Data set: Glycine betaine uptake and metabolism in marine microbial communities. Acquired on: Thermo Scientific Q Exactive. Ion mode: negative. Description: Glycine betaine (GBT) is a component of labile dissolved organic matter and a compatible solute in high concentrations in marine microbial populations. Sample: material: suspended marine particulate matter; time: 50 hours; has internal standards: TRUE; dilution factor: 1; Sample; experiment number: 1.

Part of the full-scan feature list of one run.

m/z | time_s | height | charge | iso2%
102.0549 | 390 | 1.2e5 | - | -
147.0666 | 392 | 9.0e5 | - | -
110.0348 | 392 | 8.7e5 | - | -
150.0663 | 392 | 8.6e5 | - | -
81.0446 | 392 | 8.4e5 | - | -
122.0348 | 392 | 8.1e5 | - | -
186.0779 | 392 | 8.0e5 | - | -
157.0510 | 392 | 7.6e5 | - | -
124.0505 | 392 | 7.4e5 | - | -
126.9970 | 392 | 7.4e5 | - | -
134.0349 | 392 | 7.0e5 | - | -
123.0552 | 392 | 6.7e5 | - | -
111.0552 | 392 | 6.4e5 | - | -
175.0618 | 392 | 5.9e5 | - | -
95.0239 | 392 | 5.8e5 | - | -
144.0557 | 392 | 4.6e5 | - | -
97.0395 | 392 | 3.9e5 | - | -
189.0775 | 392 | 3.8e5 | - | -
146.0714 | 392 | 3.6e5 | - | -
160.0616 | 392 | 2.8e5 | - | -
125.0345 | 392 | 2.4e5 | - | -
60.9573 | 392 | 1.9e5 | - | -
239.1059 | 392 | 1.3e5 | - | -
87.0075 | 392 | 1.1e5 | - | -
61.0270 | 393 | 3.2e5 | - | -
164.0344 | 393 | 1.9e5 | - | -
125.9936 | 394 | 2.9e5 | - | -
106.9796 | 394 | 1.9e5 | - | -
311.1687 | 394 | 1.3e5 | - | -
114.9350 | 395 | 5.3e5 | - | -
96.9588 | 395 | 1.7e5 | - | -
96.9762 | 395 | 1.2e5 | - | -
336.3274 | 396 | 1.2e5 | - | -
294.9539 | 396 | 1.1e5 | - | -
126.9861 | 397 | 5.2e5 | - | -
61.0173 | 399 | 7.3e5 | - | -
92.0242 | 399 | 4.3e5 | - | -
134.0713 | 399 | 1.6e5 | - | -
186.9652 | 399 | 1.6e5 | - | -
118.0397 | 399 | 1.4e5 | - | -
61.0010 | 400 | 7.1e5 | - | -
146.9723 | 400 | 2.1e5 | - | -
560.8752 | 400 | 1.7e5 | - | -
154.0864 | 400 | 1.4e5 | - | -
325.1844 | 400 | 1.2e5 | - | -
61.0272 | 401 | 3.4e5 | - | -
130.0399 | 403 | 5.0e5 | - | -
209.9685 | 403 | 1.8e5 | - | -
227.9066 | 403 | 1.8e5 | - | -
61.0090 | 403 | 1.2e5 | - | -
239.1127 | 403 | 7.7e4 | - | -
114.9349 | 406 | 5.4e5 | - | -
63.9994 | 406 | 1.3e5 | - | -
61.0358 | 408 | 2.1e5 | - | -
60.8696 | 409 | 5.3e5 | - | -
72.0078 | 409 | 1.4e5 | - | -
135.0666 | 409 | 1.2e5 | - | -
145.0510 | 410 | 7.1e5 | - | -
92.0242 | 410 | 6.3e5 | - | -
120.0556 | 410 | 6.1e5 | - | -
118.0399 | 410 | 5.2e5 | - | -
121.0508 | 410 | 5.1e5 | - | -
130.0400 | 410 | 4.1e5 | - | -
105.0446 | 410 | 4.0e5 | - | -
186.0779 | 410 | 3.4e5 | - | -
171.0668 | 410 | 3.3e5 | - | -
147.0667 | 410 | 3.1e5 | - | -
149.0459 | 410 | 1.9e5 | - | -
173.0824 | 410 | 1.6e5 | - | -
131.0353 | 411 | 5.0e5 | - | -
76.9868 | 411 | 3.5e5 | - | -
65.9972 | 411 | 2.4e5 | - | -
74.0234 | 411 | 1.6e5 | - | -
281.2486 | 412 | 1.2e5 | - | -
135.9441 | 412 | 3.5e5 | - | -
100.0028 | 412 | 1.1e5 | - | -
226.8993 | 413 | 1.9e5 | - | -
213.0727 | 413 | 1.6e5 | - | -
228.8972 | 413 | 1.5e5 | - | -
117.9276 | 413 | 1.1e5 | - | -
163.0617 | 416 | 4.6e5 | - | -
224.7625 | 416 | 2.9e5 | - | -
134.0713 | 416 | 2.2e5 | - | -
97.0395 | 416 | 2.0e5 | - | -
101.0232 | 416 | 1.1e5 | - | -
126.9970 | 417 | 2.0e5 | - | -
74.9926 | 417 | 1.4e5 | - | -
125.0345 | 418 | 1.3e5 | - | -
154.0864 | 418 | 1.2e5 | - | -
120.0555 | 420 | 8.4e5 | - | -
171.0667 | 420 | 7.3e5 | - | -
130.0400 | 420 | 7.1e5 | - | -
131.0352 | 420 | 7.0e5 | - | -
118.0400 | 420 | 4.8e5 | - | -
222.7644 | 420 | 4.4e5 | - | -
161.0824 | 420 | 1.9e5 | - | -
116.0243 | 420 | 1.6e5 | - | -
163.0615 | 421 | 8.0e5 | - | -
121.0508 | 421 | 7.7e5 | - | -
136.0506 | 421 | 7.4e5 | - | -
68.0130 | 421 | 6.7e5 | - | -
157.0511 | 421 | 6.4e5 | - | -
148.0506 | 421 | 6.3e5 | - | -
105.0446 | 421 | 6.1e5 | - | -
133.0509 | 421 | 5.9e5 | - | -
123.0552 | 421 | 5.7e5 | - | -
159.0667 | 421 | 5.4e5 | - | -
122.0349 | 421 | 5.4e5 | - | -
186.0778 | 421 | 4.8e5 | - | -
134.0349 | 421 | 4.6e5 | - | -
110.0348 | 421 | 4.5e5 | - | -
147.0667 | 421 | 4.3e5 | - | -
111.0552 | 421 | 4.1e5 | - | -
175.0617 | 421 | 3.8e5 | - | -
150.0662 | 421 | 3.8e5 | - | -
108.0191 | 421 | 3.6e5 | - | -
198.0780 | 421 | 3.6e5 | - | -
138.0662 | 421 | 3.5e5 | - | -
107.0239 | 421 | 3.0e5 | - | -
95.0238 | 421 | 2.9e5 | - | -
144.0556 | 421 | 2.9e5 | - | -
172.0621 | 421 | 2.9e5 | - | -
146.0714 | 421 | 2.8e5 | - | -
96.0555 | 421 | 2.3e5 | - | -
149.0459 | 421 | 2.1e5 | - | -
108.0555 | 421 | 2.1e5 | - | -
220.7664 | 421 | 1.8e5 | - | -
61.0094 | 421 | 1.5e5 | - | -
178.8473 | 421 | 1.4e5 | - | -
188.0931 | 421 | 1.3e5 | - | -
115.0753 | 424 | 4.8e5 | - | -
176.8489 | 424 | 1.5e5 | - | -
72.0078 | 424 | 1.3e5 | - | -
61.0045 | 426 | 2.2e5 | - | -
325.1842 | 427 | 1.1e5 | - | -
61.0173 | 428 | 7.6e5 | - | -
162.8400 | 428 | 2.4e5 | - | -
60.9799 | 429 | 5.2e5 | - | -
61.0269 | 429 | 2.9e5 | - | -
61.0096 | 430 | 1.7e5 | - | -
171.0667 | 431 | 4.8e5 | - | -
157.0510 | 431 | 4.0e5 | - | -
181.8414 | 431 | 2.6e5 | - | -
219.8975 | 431 | 1.6e5 | - | -
97.0395 | 431 | 1.3e5 | - | -
165.0185 | 431 | 1.2e5 | - | -
125.0345 | 431 | 1.0e5 | - | -
96.9762 | 431 | 9.7e4 | - | -
227.9056 | 432 | 2.4e5 | - | -
164.0345 | 432 | 1.5e5 | - | -
103.0389 | 432 | 1.3e5 | - | -
102.0548 | 432 | 1.3e5 | - | -
87.0187 | 432 | 1.1e5 | - | -
578.2296 | 433 | 1.1e5 | - | -
65.0133 | 434 | 5.9e5 | - | -
182.8397 | 434 | 1.1e5 | - | -
218.8956 | 435 | 2.2e5 | - | -
390.8213 | 435 | 2.0e5 | - | -
264.7365 | 436 | 5.0e5 | - | -
262.7385 | 436 | 4.9e5 | - | -
179.8435 | 436 | 3.2e5 | - | -
167.8506 | 436 | 2.3e5 | - | -
227.9091 | 436 | 2.0e5 | - | -
392.8194 | 437 | 3.1e5 | - | -
221.8953 | 437 | 2.7e5 | - | -
310.6746 | 437 | 1.5e5 | - | -
160.8421 | 438 | 4.4e5 | - | -
266.7343 | 438 | 2.3e5 | - | -
158.8441 | 439 | 2.1e5 | - | -
87.0075 | 439 | 1.6e5 | - | -
88.0028 | 439 | 1.3e5 | - | -
184.8222 | 440 | 6.0e5 | - | -
307.6776 | 440 | 2.9e5 | - | -
137.9395 | 440 | 1.5e5 | - | -
180.8262 | 441 | 6.7e5 | - | -
139.0155 | 441 | 2.9e5 | - | -
178.8468 | 441 | 1.5e5 | - | -
115.0389 | 441 | 1.3e5 | - | -
145.0510 | 442 | 9.0e5 | - | -
65.0133 | 442 | 8.7e5 | - | -
60.8696 | 442 | 8.4e5 | - | -
82.0286 | 442 | 8.3e5 | - | -
82.0398 | 442 | 7.8e5 | - | -
92.0242 | 442 | 7.2e5 | - | -
120.0555 | 442 | 6.4e5 | - | -
134.0349 | 442 | 4.8e5 | - | -
130.0400 | 442 | 4.7e5 | - | -
150.0663 | 442 | 4.7e5 | - | -
136.0505 | 442 | 4.3e5 | - | -
111.0552 | 442 | 4.0e5 | - | -
124.0505 | 442 | 3.5e5 | - | -
99.0188 | 442 | 3.5e5 | - | -
110.0347 | 442 | 3.2e5 | - | -
138.0661 | 442 | 3.1e5 | - | -
95.0239 | 442 | 2.9e5 | - | -
114.0185 | 442 | 2.9e5 | - | -
122.0348 | 442 | 2.4e5 | - | -
193.0500 | 442 | 1.8e5 | - | -
171.8469 | 442 | 1.6e5 | - | -
97.0395 | 442 | 1.5e5 | - | -
